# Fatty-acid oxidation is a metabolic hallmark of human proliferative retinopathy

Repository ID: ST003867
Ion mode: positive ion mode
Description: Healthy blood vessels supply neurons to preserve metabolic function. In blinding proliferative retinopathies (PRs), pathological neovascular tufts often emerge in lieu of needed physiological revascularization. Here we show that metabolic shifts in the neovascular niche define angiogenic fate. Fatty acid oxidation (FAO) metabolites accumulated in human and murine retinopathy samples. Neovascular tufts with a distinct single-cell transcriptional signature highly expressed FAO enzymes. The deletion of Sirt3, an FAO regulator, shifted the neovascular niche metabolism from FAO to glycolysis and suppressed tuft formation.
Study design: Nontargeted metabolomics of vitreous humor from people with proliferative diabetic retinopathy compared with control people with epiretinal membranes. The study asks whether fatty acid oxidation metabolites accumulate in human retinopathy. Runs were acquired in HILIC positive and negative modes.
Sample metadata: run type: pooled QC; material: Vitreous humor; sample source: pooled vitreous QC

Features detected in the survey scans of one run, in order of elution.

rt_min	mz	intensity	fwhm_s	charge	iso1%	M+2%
13.83	217.107	7.4e5	4	-	-	-
13.83	214.085	1.1e5	7	-	-	-
13.85	144.982	1.3e6	9	-	-	-
13.87	184.985	2.3e5	8	-	-	-
13.89	173.081	1.1e5	16	-	-	-
13.90	125.986	1.1e6	5	-	-	-
13.90	167.013	5.9e5	14	-	-	-
13.91	143.959	1.2e5	4	-	-	-
13.95	217.107	7.9e5	6	-	-	-
13.95	149.023	6.1e5	18	-	-	-
13.95	84.960	3.3e5	35	-	-	-
13.97	217.107	7.5e5	3	-	-	-
13.98	135.101	5.8e5	16	-	-	-
13.98	214.084	1.6e5	24	-	-	-
13.99	114.091	7.1e5	30	-	-	-
13.99	143.959	1.1e5	5	-	-	-
14.01	125.986	1.1e6	7	-	-	-
14.01	184.985	2.3e5	6	-	-	-
14.02	141.000	1.0e6	14	-	-	-
14.02	163.133	4.2e5	60	-	-	-
14.03	149.023	6.8e5	7	-	-	-
14.03	100.076	3.8e5	74	-	-	-
14.06	217.107	7.9e5	4	-	-	-
14.09	167.013	6.0e5	4	-	-	-
14.10	184.985	2.1e5	3	1	7	-
14.11	217.107	7.3e5	4	-	-	-
14.11	114.091	6.6e5	6	-	-	-
14.16	97.969	1.7e5	14	-	-	-
14.16	143.959	1.1e5	11	-	-	-
14.17	217.107	8.1e5	19	-	-	-
14.18	149.023	6.3e5	19	-	-	-
14.18	214.084	1.2e5	11	-	-	-
14.18	173.081	1.0e5	13	-	-	-
14.19	146.980	5.6e5	25	-	-	-
14.19	184.985	2.0e5	7	-	-	-
14.20	144.982	1.2e6	14	-	-	-
14.23	143.959	1.1e5	4	-	-	-
14.25	113.964	6.7e5	62	-	-	-
14.25	138.995	4.5e5	63	1	6	-
14.26	159.969	6.2e5	25	-	-	-
14.29	173.081	9.8e4	9	-	-	-
14.32	114.091	6.8e5	16	-	-	-
14.33	214.084	1.1e5	14	-	-	-
14.33	143.959	1.0e5	6	-	-	-
14.36	163.133	4.1e5	57	-	-	-
14.40	149.023	6.1e5	4	-	-	-
14.40	143.959	1.1e5	7	-	-	-
14.47	114.091	6.4e5	2	-	-	-
14.47	149.023	6.0e5	2	-	-	-
14.48	184.985	2.1e5	6	-	-	-
14.49	214.084	1.2e5	13	-	-	-
14.51	114.091	6.5e5	3	-	-	-
14.53	79.021	2.4e5	417	-	-	-
14.54	217.107	8.0e5	11	-	-	-
14.54	135.101	6.0e5	107	-	-	-
14.57	184.985	2.0e5	5	1	9	-
14.58	141.000	1.0e6	6	-	-	-
14.58	149.023	6.2e5	9	-	-	-
14.61	167.013	5.9e5	41	-	-	-
14.62	143.959	1.2e5	2	-	-	-
14.63	144.982	1.2e6	4	-	-	-
14.64	173.081	1.0e5	11	-	-	-
14.65	214.084	1.2e5	16	-	-	-
14.67	217.107	7.2e5	4	-	-	-
14.67	114.091	7.0e5	28	-	-	-
14.67	146.980	5.6e5	38	-	-	-
14.67	143.959	9.8e4	4	-	-	-
14.72	144.982	1.2e6	8	-	-	-
14.72	217.107	8.0e5	7	-	-	-
14.72	149.023	6.6e5	43	-	-	-
14.72	159.969	6.2e5	66	1	4	-
14.72	173.081	1.0e5	10	-	-	-
14.72	143.959	1.0e5	2	-	-	-
14.73	125.986	1.2e6	5	-	-	-
14.73	97.969	1.7e5	100	-	-	-
14.74	184.985	1.8e5	4	-	-	-
14.81	125.986	1.2e6	3	-	-	-
14.81	141.000	1.0e6	24	-	-	-
14.81	214.084	1.1e5	9	-	-	-
14.82	184.985	2.0e5	7	-	-	-
14.85	144.982	1.2e6	5	-	-	-
14.85	167.013	5.4e5	5	-	-	-
14.90	143.959	1.1e5	13	-	-	-
14.92	125.986	1.1e6	7	-	-	-
14.93	144.982	1.1e6	2	-	-	-
14.95	214.084	1.3e5	18	-	-	-
14.98	184.985	2.1e5	9	-	-	-
14.99	125.986	1.1e6	4	-	-	-
14.99	217.107	8.0e5	23	-	-	-
14.99	84.960	3.5e5	55	-	-	-
15.02	143.959	1.0e5	7	-	-	-
15.04	125.986	1.2e6	3	-	-	-
15.06	184.985	1.8e5	3	-	-	-
15.11	141.000	1.0e6	14	-	-	-
15.12	184.985	1.9e5	4	-	-	-
15.15	125.986	1.1e6	7	-	-	-
15.18	214.084	1.3e5	16	-	-	-
15.22	167.013	5.9e5	51	-	-	-
15.26	217.107	7.1e5	4	-	-	-
15.26	184.985	1.8e5	2	-	-	-
15.26	214.084	1.3e5	8	-	-	-
15.28	125.986	1.2e6	4	-	-	-
15.28	163.133	4.2e5	29	-	-	-
15.29	114.091	6.8e5	32	-	-	-
15.31	173.081	9.7e4	14	-	-	-
15.34	214.084	1.1e5	10	-	-	-
15.39	143.959	9.7e4	9	-	-	-
15.40	113.964	6.5e5	20	1	3	-
15.40	100.076	3.8e5	19	-	-	-
15.40	169.977	1.7e5	256	-	-	-
15.43	149.023	6.4e5	22	-	-	-
15.43	184.985	1.9e5	9	-	-	-
15.46	143.959	9.8e4	5	-	-	-
15.47	125.986	1.2e6	11	-	-	-
15.51	214.084	1.2e5	10	-	-	-
15.53	217.107	8.0e5	14	-	-	-
15.53	173.081	1.0e5	5	-	-	-
15.54	144.982	1.2e6	13	-	-	-
15.55	146.980	5.5e5	27	-	-	-
15.55	184.985	1.9e5	6	-	-	-
15.56	125.986	1.1e6	8	-	-	-
15.57	214.084	1.2e5	5	-	-	-
15.60	163.133	4.3e5	17	-	-	-
15.60	143.959	9.9e4	6	-	-	-
15.61	100.076	3.7e5	5	-	-	-
15.63	141.000	1.1e6	21	-	-	-
15.63	159.969	6.2e5	4	1	3	-
15.63	214.085	1.2e5	2	-	-	-
15.64	113.964	6.3e5	27	-	-	-
15.64	214.084	1.4e5	16	-	-	-
15.66	173.081	9.8e4	7	-	-	-
15.67	184.985	1.9e5	7	-	-	-
15.71	144.982	1.2e6	9	-	-	-
15.71	143.959	9.6e4	4	-	-	-
15.76	184.985	1.6e5	5	-	-	-
15.77	125.986	1.1e6	9	-	-	-
15.79	149.023	6.1e5	5	-	-	-
15.80	159.969	5.8e5	18	-	-	-
15.80	173.081	1.1e5	5	-	-	-
15.84	214.084	1.1e5	8	-	-	-
15.86	184.985	1.7e5	3	-	-	-
15.89	184.985	1.7e5	6	-	-	-
15.90	173.081	1.0e5	3	-	-	-
15.91	217.107	7.5e5	14	-	-	-
15.94	214.084	1.2e5	5	-	-	-
15.96	125.986	1.1e6	8	-	-	-
15.99	146.980	5.8e5	27	-	-	-
